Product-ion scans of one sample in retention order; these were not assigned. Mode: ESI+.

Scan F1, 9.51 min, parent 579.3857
97.0645 15
101.0675 16
136.0891 14
150.1202 14
210.1111 19
219.0140 16
220.1038 14
228.1386 14
238.1059 60
238.1452 16
256.1235 27
303.1966 14
338.1613 14
449.2548 31
454.9880 15
465.2420 18
466.2485 20
467.2551 24
468.2609 14
543.4541 14
577.3687 67
579.3833 100

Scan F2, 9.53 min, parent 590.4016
86.0942 9
91.0461 10
135.0014 9
177.1617 15
209.0798 13
223.1312 10
239.2355 9
240.1372 10
261.1554 8
267.1259 10
278.1823 9
310.3153 16
366.1559 9
367.1520 13
419.2318 12
461.2766 9
476.3618 11
478.2721 38
479.2726 14
531.3674 13
588.5521 11
590.4033 100

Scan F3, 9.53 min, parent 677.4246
135.1123 10
145.0585 9
199.0929 10
265.2555 12
274.1566 9
279.0866 13
280.0881 10
292.1604 10
325.2716 19
335.3016 9
350.2422 15
351.2498 12
394.1851 9
505.2807 10
506.2840 10
507.2784 9
547.2863 11
565.2959 16
617.3996 13
674.4586 25
675.4480 13
677.4263 100

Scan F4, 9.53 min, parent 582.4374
79.0488 6
135.1146 6
144.0750 6
151.0716 7
161.0560 6
181.0494 8
181.0832 6
210.1060 6
230.1517 6
238.1050 100
239.1044 12
249.1034 6
253.0650 8
256.1177 9
257.1196 10
320.1479 13
360.4233 6
368.2422 8
472.2744 10
579.3832 8
580.4000 9
580.4178 8

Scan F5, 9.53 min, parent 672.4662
101.0651 16
145.0631 22
207.0985 18
207.1487 13
217.0878 13
233.0750 24
235.0949 23
251.2331 16
265.1346 16
279.0859 100
280.0916 19
297.0993 54
298.1018 24
310.1300 17
325.2731 46
351.2516 19
353.1537 13
457.2594 14
559.3124 15
564.2665 14
617.3945 18
670.4299 68

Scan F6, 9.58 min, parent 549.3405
124.0448 22
137.0567 47
139.0705 26
165.0530 40
183.0617 64
184.0707 20
204.1367 44
222.1110 61
227.0856 23
236.1281 26
276.1239 36
293.1700 76
376.1878 27
377.1906 48
391.2822 25
406.2704 21
489.3233 48
490.3246 38
491.3418 29
546.3766 29
547.3826 44
549.3398 100

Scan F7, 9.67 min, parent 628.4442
183.0638 38
248.1261 41
253.1585 23
263.1423 24
266.1375 35
267.1402 20
281.1334 21
281.1576 20
284.1487 100
285.1516 50
293.1721 22
309.1342 25
326.1589 19
347.1909 21
396.2747 58
456.2946 29
477.3207 35
478.3255 37
508.4025 29
558.3696 29
560.3913 63
568.4222 45

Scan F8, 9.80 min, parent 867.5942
99.0784 3
146.9783 2
171.0599 2
184.0713 6
207.9950 4
301.1336 4
365.1895 4
388.1657 2
395.1326 3
413.2643 6
414.2683 3
474.3518 24
474.4126 4
475.3576 4
476.3560 4
477.3182 100
478.3225 27
479.3278 11
563.3221 2
684.5919 2
863.4992 3
865.6215 4

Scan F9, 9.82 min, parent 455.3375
107.0776 8
121.1044 8
125.0534 18
127.0361 8
127.1100 9
136.1078 14
150.0898 9
153.0507 43
155.0682 8
171.0622 21
172.0659 9
181.0833 9
189.0137 23
192.0930 9
194.0513 9
210.1045 9
270.1099 12
301.1382 54
391.2938 10
413.2667 100
414.2723 25
455.3337 10

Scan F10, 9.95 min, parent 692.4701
184.0724 23
190.9319 9
200.0861 9
229.0871 9
274.1697 10
284.1490 14
290.1727 10
348.1756 9
360.3243 12
386.2184 11
414.2906 11
450.2810 8
520.3292 9
580.3472 13
610.4655 28
611.4716 15
632.4473 59
633.4528 33
634.4513 16
689.4915 16
689.5320 11
692.4698 100

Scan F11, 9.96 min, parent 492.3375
90.9702 18
91.0461 19
124.0314 18
160.0736 17
162.0414 16
167.0619 23
185.0855 18
202.1194 18
222.1464 20
250.1367 20
266.1486 15
309.1094 21
349.1609 19
371.2399 17
379.2056 100
380.2101 29
382.2255 16
394.9942 18
432.3242 21
448.4017 18
490.3975 18
492.3338 50

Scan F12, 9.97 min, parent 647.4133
101.0667 9
156.0774 9
179.1056 9
183.9462 9
235.1344 11
241.0718 10
263.1263 27
281.1393 29
282.2850 8
299.1511 16
302.1042 9
320.2126 8
329.1863 9
380.2043 10
475.2647 15
535.2865 35
538.3254 12
587.3903 20
644.4161 11
645.4451 16
645.4912 22
647.4144 100

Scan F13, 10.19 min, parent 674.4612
101.0671 15
207.1357 22
208.1612 10
250.1421 24
266.1373 17
284.1500 12
293.1718 50
294.1357 94
294.1700 13
313.2263 10
321.1954 13
335.2188 36
350.2020 12
361.2336 10
391.2794 22
421.2521 32
422.2485 10
477.3144 34
532.3668 11
671.4641 16
672.4611 12
674.4580 100

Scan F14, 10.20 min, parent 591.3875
165.0505 6
177.0856 9
195.0645 14
211.0571 38
213.0732 47
214.0788 6
223.1610 7
307.1145 6
335.2159 10
418.2347 7
419.2366 19
420.2394 9
421.2596 6
474.2986 6
479.2616 23
480.2641 8
481.2734 14
531.3669 15
532.3723 7
533.3796 13
589.4088 6
591.3879 100

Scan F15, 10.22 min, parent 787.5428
85.1011 8
118.0818 8
123.1100 8
124.0837 20
129.8590 8
133.0866 8
184.0697 100
184.1048 8
251.0864 13
269.0988 17
311.1103 8
324.1951 7
325.1677 9
366.1686 7
492.3691 8
496.2791 7
605.5549 12
625.5101 9
705.5419 8
727.5274 21
728.5166 8
787.5469 79

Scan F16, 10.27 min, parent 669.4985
225.0731 36
231.1206 20
233.0792 22
250.1422 52
251.0889 100
252.0934 26
262.1454 32
269.1009 64
290.1352 23
294.1318 21
308.1515 43
325.1638 21
326.1609 17
383.2294 17
456.2951 19
498.3445 17
519.3580 18
556.3802 27
605.4025 33
610.4646 19
611.4720 21
669.4938 34

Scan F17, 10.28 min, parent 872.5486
124.0835 8
184.0690 5
185.0718 4
256.1837 3
344.1882 5
354.1753 5
372.1776 6
378.1368 3
379.1985 4
390.1896 8
391.1912 7
446.2465 4
605.3958 6
607.4653 3
679.4559 3
680.4528 5
749.4930 5
791.5798 6
792.5734 5
812.5209 6
813.5482 4
872.5489 100

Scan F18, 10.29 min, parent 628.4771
121.0627 12
146.0537 11
177.0534 12
179.0722 12
180.0680 13
185.1584 13
192.1726 14
194.0538 12
197.0798 11
207.0579 13
208.0634 12
222.8965 15
225.0729 100
239.0478 14
243.0878 15
252.0769 12
263.1273 11
264.1229 12
293.2110 11
337.9966 12
432.2375 12
625.4894 13

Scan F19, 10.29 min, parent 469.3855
105.0649 12
109.1008 16
139.1416 13
152.0038 15
154.0819 14
171.0606 11
177.0663 12
178.8908 13
197.0728 13
225.0712 13
264.1319 14
284.1898 15
288.2320 15
297.3407 12
309.2420 12
311.8904 12
322.3475 20
327.3052 12
341.2240 12
358.1961 11
359.7591 13
469.3840 100

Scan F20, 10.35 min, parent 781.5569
184.0717 7
249.1090 5
282.1501 6
295.1121 5
300.1589 11
318.1695 16
319.1758 10
328.1515 14
329.1583 7
346.1640 100
347.1689 29
364.1744 65
365.1771 13
402.2265 16
420.2384 58
421.2404 18
532.3601 9
592.3836 8
614.3672 5
705.5338 8
726.4877 10
777.4794 6

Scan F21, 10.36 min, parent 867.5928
101.0651 47
105.0668 17
124.0835 21
326.1738 19
344.1792 19
372.1803 36
390.1857 100
391.1950 52
432.1994 47
433.2037 29
446.2554 42
447.2492 24
450.2105 35
506.2710 32
507.2720 31
607.4207 18
620.4006 20
637.4014 19
700.4822 20
705.5352 18
795.5657 17
865.5527 20

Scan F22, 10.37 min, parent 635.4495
61.0448 7
124.0787 7
125.0986 7
151.1400 7
197.0869 7
241.0696 8
245.1503 7
264.1676 8
313.1381 7
335.1851 7
393.1819 6
407.3446 7
409.1771 12
411.2031 8
521.3033 18
522.3101 15
523.3216 15
524.3254 9
526.3503 7
632.4536 10
633.4359 81
635.4485 100

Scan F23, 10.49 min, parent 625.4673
107.0878 9
132.0972 14
135.0397 12
149.0560 14
161.0558 11
163.0711 42
179.0688 27
181.0476 65
181.0839 20
182.0524 13
182.0828 9
191.0660 46
204.1453 9
207.0617 56
209.0794 50
225.0739 26
235.0570 54
236.0607 18
253.0680 100
254.0743 18
271.0795 13
350.2314 10

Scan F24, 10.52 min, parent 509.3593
148.9339 15
181.0484 12
181.1233 13
198.9779 11
246.1286 9
264.1226 11
316.1776 10
321.2808 8
330.1779 11
348.1104 10
354.8071 13
397.2362 37
397.2971 10
398.2386 22
426.2056 10
445.4054 9
469.3270 14
474.4936 10
503.1275 8
507.3687 10
507.4753 8
509.3612 100

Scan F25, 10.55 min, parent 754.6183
101.0671 4
121.0693 4
132.0990 4
163.0685 8
164.0064 4
181.0476 18
182.0528 5
189.0577 6
207.0618 9
209.0797 10
235.0617 14
253.0695 100
254.0729 21
255.0779 7
271.0802 14
272.0822 5
383.2105 7
617.5119 4
630.4962 4
669.4509 5
694.5139 7
751.4781 4

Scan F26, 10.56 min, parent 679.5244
233.1252 15
251.1378 11
252.1114 8
279.1284 17
297.1429 11
302.1380 9
336.1971 8
353.1998 11
365.2657 9
391.2591 100
392.2693 17
409.2660 12
410.2776 15
465.3315 26
466.3374 14
483.3383 17
519.3633 11
521.3919 16
595.4620 13
676.4297 11
677.4334 9
679.5242 15

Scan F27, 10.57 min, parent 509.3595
97.0918 8
101.0649 11
105.0648 9
147.0571 7
157.0571 7
171.0813 7
181.0535 7
220.1832 8
246.1969 9
250.1049 8
254.2211 7
270.1292 7
313.9754 9
397.2348 23
402.3804 7
439.3968 8
469.3221 10
469.3974 7
470.3354 8
474.0428 7
507.3997 9
509.3583 100

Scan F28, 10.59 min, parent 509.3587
87.0393 13
133.0933 8
154.1313 9
181.0456 9
190.1662 7
215.7810 8
255.1159 7
271.2708 8
274.1465 8
282.2696 9
307.1552 8
310.3337 7
314.0567 13
385.0779 10
397.2340 9
398.2322 8
443.3143 8
448.2625 7
469.3287 11
507.3363 7
507.4885 9
509.3596 100

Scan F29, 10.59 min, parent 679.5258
205.0722 17
238.0040 16
244.1583 18
274.1454 27
279.1310 32
297.1377 19
335.1960 27
391.2578 100
392.2664 20
409.2739 25
465.3286 34
483.3416 28
518.4014 20
521.3941 19
522.4031 19
568.4196 17
595.4675 23
596.4741 21
676.4221 33
677.4284 23
677.4952 17
679.5214 29

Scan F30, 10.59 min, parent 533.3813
97.0957 14
123.1319 15
135.1145 17
137.1276 16
139.0726 27
152.1534 15
158.9538 19
191.1749 19
211.1330 17
253.1480 15
266.1706 15
281.2852 16
282.2758 100
283.2021 16
299.3114 29
338.2782 16
376.0234 15
377.3235 16
378.2974 26
422.2626 15
473.3561 25
533.3795 94

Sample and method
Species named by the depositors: Homo sapiens
Acquired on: maXis
Preparation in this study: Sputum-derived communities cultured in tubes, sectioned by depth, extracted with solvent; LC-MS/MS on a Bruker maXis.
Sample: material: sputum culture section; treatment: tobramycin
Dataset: 3D WinCF Tubes
Tags: cystic fibrosis
